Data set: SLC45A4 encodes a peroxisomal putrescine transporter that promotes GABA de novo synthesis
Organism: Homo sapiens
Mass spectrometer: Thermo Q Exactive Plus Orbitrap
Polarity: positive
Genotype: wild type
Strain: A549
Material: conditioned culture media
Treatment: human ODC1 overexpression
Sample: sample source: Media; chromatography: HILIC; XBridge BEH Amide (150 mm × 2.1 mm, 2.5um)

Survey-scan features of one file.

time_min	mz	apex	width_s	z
15.16	158.097	3.9e4	12	-
15.17	131.056	4.0e4	4	-
15.17	200.201	3.9e4	4	-
15.18	222.149	3.8e4	21	-
15.19	157.170	4.0e4	23	-
15.20	259.115	4.3e4	23	-
15.20	371.252	4.0e4	6	-
15.21	233.100	5.4e4	88	-
15.21	166.098	4.0e4	36	-
15.21	178.134	4.2e4	100	-
15.24	203.934	3.8e4	5	-
15.26	220.044	4.4e4	37	-
15.33	197.090	6.8e4	123	-
15.33	203.934	3.9e4	9	-
15.33	177.038	4.9e4	70	-
15.34	105.043	4.0e4	13	-
15.35	219.110	6.4e4	83	-
15.36	153.103	3.8e4	17	-
15.37	564.359	4.8e4	70	-
15.39	335.181	4.3e4	78	-
15.39	650.396	4.3e4	9	-
15.40	437.291	9.4e4	51	-
15.40	184.889	6.0e4	109	-
15.40	584.356	4.0e4	10	-
15.42	429.275	4.5e4	10	-
15.43	351.178	6.4e4	149	-
15.43	182.081	3.9e4	8	-
15.43	181.134	3.8e4	8	-
15.44	128.107	4.0e4	45	-
15.44	407.262	3.9e4	6	-
15.46	114.067	4.4e4	40	-
15.47	342.212	7.0e4	181	-
15.47	474.291	6.7e4	167	-
15.47	399.248	4.2e4	6	-
15.47	650.396	4.2e4	3	-
15.48	104.993	1.8e5	144	-
15.48	168.946	4.1e4	21	-
15.50	144.928	8.6e4	90	-
15.51	224.121	4.2e4	14	-
15.52	262.982	5.4e4	25	-
